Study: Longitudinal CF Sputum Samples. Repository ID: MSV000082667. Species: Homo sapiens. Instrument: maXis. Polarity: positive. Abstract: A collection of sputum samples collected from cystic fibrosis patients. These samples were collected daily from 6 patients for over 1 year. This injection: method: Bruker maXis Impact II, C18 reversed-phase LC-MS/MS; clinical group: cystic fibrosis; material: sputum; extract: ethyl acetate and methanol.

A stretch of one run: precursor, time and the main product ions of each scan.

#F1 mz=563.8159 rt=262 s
Product m/z | Rel. Int. %
302.1714 | 100
312.1568 | 72
86.1005 | 71
173.1280 | 55
397.2443 | 50
294.1449 | 48
229.1555 | 46
425.2372 | 46
185.0929 | 44
284.1594 | 43

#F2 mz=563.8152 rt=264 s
Product m/z | Rel. Int. %
173.1304 | 100
312.1516 | 86
351.6986 | 71
397.2429 | 65
86.0997 | 57
197.1299 | 57
407.2293 | 57
302.1706 | 53
379.2330 | 48
254.1580 | 48

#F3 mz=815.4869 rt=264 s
Product m/z | Rel. Int. %
553.2947 | 100
341.2148 | 89
571.3009 | 84
684.3920 | 83
442.2621 | 75
228.1342 | 59
200.1381 | 57
344.1786 | 54
815.4834 | 51
572.3130 | 40

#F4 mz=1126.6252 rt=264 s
Product m/z | Rel. Int. %
1126.6233 | 100
204.0908 | 5
101.0717 | 3
972.5165 | 3
274.1046 | 2
1123.2234 | 2
1099.5378 | 2
974.9829 | 2
1116.8312 | 2
835.8916 | 2

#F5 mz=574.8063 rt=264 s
Product m/z | Rel. Int. %
574.8031 | 100
213.1559 | 13
342.2516 | 12
573.2694 | 8
201.1222 | 8
185.1622 | 7
384.2036 | 7
505.7717 | 6
341.2573 | 6
397.2455 | 6

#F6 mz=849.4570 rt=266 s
Product m/z | Rel. Int. %
849.4578 | 100
574.2833 | 37
808.0041 | 23
790.9217 | 18
356.2130 | 15
575.2849 | 14
249.1292 | 12
791.4184 | 11
558.2149 | 9
118.0867 | 9

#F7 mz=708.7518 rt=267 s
Product m/z | Rel. Int. %
129.1030 | 100
186.1222 | 83
404.2431 | 82
342.1988 | 80
219.1350 | 77
229.1239 | 72
517.3287 | 69
634.3576 | 56
633.8640 | 53
625.4061 | 51

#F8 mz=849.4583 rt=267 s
Product m/z | Rel. Int. %
849.4576 | 100
574.2869 | 37
815.4720 | 35
807.9977 | 25
791.4238 | 19
671.2957 | 14
620.8151 | 12
187.1141 | 11
429.1776 | 11
475.2584 | 11

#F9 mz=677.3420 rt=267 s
Product m/z | Rel. Int. %
349.1497 | 100
677.3461 | 77
120.0828 | 62
202.0830 | 52
174.0892 | 52
331.1375 | 42
564.3083 | 41
448.2136 | 30
219.1503 | 26
643.4064 | 26

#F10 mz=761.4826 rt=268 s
Product m/z | Rel. Int. %
761.4791 | 100
215.1406 | 44
229.1603 | 31
302.1670 | 30
611.3997 | 27
187.1451 | 19
696.4293 | 15
610.9067 | 15
159.0911 | 13
752.9751 | 12

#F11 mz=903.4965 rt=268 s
Product m/z | Rel. Int. %
903.4916 | 100
588.3338 | 24
477.2704 | 20
441.2681 | 11
342.1998 | 10
843.9612 | 10
589.3287 | 9
478.2690 | 7
442.2659 | 5
769.9317 | 5

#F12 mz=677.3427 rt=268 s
Product m/z | Rel. Int. %
643.4112 | 100
342.1999 | 66
644.4126 | 61
129.1027 | 58
303.2000 | 57
633.8595 | 50
186.1237 | 48
229.1169 | 45
455.2993 | 31
677.3481 | 30

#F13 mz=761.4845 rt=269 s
Product m/z | Rel. Int. %
761.4852 | 100
187.1451 | 44
610.8973 | 34
302.1700 | 31
215.1405 | 30
611.4081 | 26
752.4754 | 23
513.3362 | 20
654.9224 | 18
626.4244 | 14

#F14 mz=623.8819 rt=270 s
Product m/z | Rel. Int. %
622.0274 | 100
187.1443 | 18
132.1054 | 5
188.1458 | 5
272.1580 | 5
548.8330 | 3
129.1047 | 3
357.1761 | 3
84.0857 | 3
608.8253 | 2

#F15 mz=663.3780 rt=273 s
Product m/z | Rel. Int. %
173.1294 | 100
201.1226 | 42
591.3483 | 40
428.2841 | 29
442.2607 | 24
174.1335 | 16
587.3279 | 15
592.3553 | 15
645.3410 | 14
270.1398 | 14

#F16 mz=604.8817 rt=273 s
Product m/z | Rel. Int. %
229.1530 | 100
300.1535 | 27
173.1298 | 18
456.3182 | 17
159.0940 | 16
187.0720 | 13
230.1622 | 13
414.2496 | 10
157.0591 | 9
233.1716 | 9

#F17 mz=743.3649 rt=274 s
Product m/z | Rel. Int. %
743.3605 | 100
246.0901 | 32
564.3043 | 23
734.3461 | 19
333.1178 | 14
734.8530 | 13
462.1740 | 12
288.1989 | 12
215.1397 | 11
677.3870 | 10

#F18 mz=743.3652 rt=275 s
Product m/z | Rel. Int. %
743.3679 | 100
333.1208 | 60
246.0933 | 59
480.1906 | 46
417.2518 | 28
564.3110 | 25
725.8365 | 24
734.3622 | 23
659.4016 | 21
462.1884 | 20

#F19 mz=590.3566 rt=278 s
Product m/z | Rel. Int. %
442.2667 | 100
341.2172 | 88
342.2038 | 82
229.1186 | 81
228.1341 | 72
212.1020 | 47
200.1422 | 46
440.2845 | 44
509.2719 | 40
325.1871 | 32

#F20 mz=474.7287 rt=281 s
Product m/z | Rel. Int. %
474.7294 | 100
346.6504 | 31
418.1842 | 23
418.6918 | 11
465.7260 | 10
347.1519 | 10
468.2549 | 9
411.2770 | 8
86.1032 | 7
190.0532 | 7

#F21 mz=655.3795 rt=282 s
Product m/z | Rel. Int. %
442.2657 | 100
359.1733 | 98
472.2589 | 81
571.3268 | 74
246.0902 | 49
212.1006 | 41
509.2678 | 35
229.1540 | 34
325.1850 | 33
622.3503 | 28

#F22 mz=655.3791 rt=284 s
Product m/z | Rel. Int. %
359.1735 | 100
442.2634 | 92
472.2556 | 84
571.3248 | 81
246.0895 | 51
212.1039 | 38
443.2667 | 37
458.2408 | 36
325.1865 | 33
509.2723 | 33

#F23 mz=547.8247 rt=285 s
Product m/z | Rel. Int. %
229.1534 | 100
314.2082 | 14
343.2362 | 12
444.1589 | 12
535.2793 | 12
458.7343 | 11
528.6989 | 11
345.1474 | 11
497.3157 | 11
173.1306 | 11

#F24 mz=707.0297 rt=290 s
Product m/z | Rel. Int. %
229.1552 | 100
345.1581 | 21
373.1895 | 17
230.1566 | 17
300.1859 | 10
538.9572 | 10
246.0871 | 9
359.1699 | 9
647.4142 | 9
704.1451 | 8

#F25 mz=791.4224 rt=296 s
Product m/z | Rel. Int. %
605.5488 | 100
791.4245 | 93
606.5466 | 57
129.1068 | 30
136.0757 | 21
788.9012 | 20
626.3192 | 17
673.1372 | 16
762.4138 | 15
517.0920 | 15

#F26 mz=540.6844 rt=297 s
Product m/z | Rel. Int. %
160.0431 | 100
333.0896 | 44
259.0733 | 30
175.1173 | 29
449.1920 | 25
115.0891 | 25
173.0715 | 22
279.1086 | 22
507.2760 | 18
150.9892 | 16

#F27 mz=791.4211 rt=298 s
Product m/z | Rel. Int. %
791.4163 | 100
605.5469 | 72
606.5519 | 40
761.6511 | 13
129.1024 | 9
789.7381 | 8
719.8678 | 7
761.9214 | 7
663.3758 | 7
788.7548 | 7

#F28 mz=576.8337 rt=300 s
Product m/z | Rel. Int. %
200.1400 | 100
228.1371 | 40
110.0734 | 31
120.0828 | 28
155.1200 | 23
185.1641 | 20
156.0783 | 17
356.1888 | 16
86.0989 | 15
484.7347 | 14

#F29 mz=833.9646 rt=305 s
Product m/z | Rel. Int. %
833.9636 | 100
416.2772 | 83
417.2816 | 30
563.3152 | 29
450.2315 | 26
519.2310 | 14
322.1403 | 13
390.1742 | 13
229.1507 | 11
452.2415 | 9

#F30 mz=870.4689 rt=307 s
Product m/z | Rel. Int. %
870.4740 | 100
378.1513 | 16
800.2679 | 16
868.6483 | 16
87.0633 | 16
666.5120 | 15
707.3269 | 15
852.4310 | 15
785.0884 | 14
813.3950 | 14
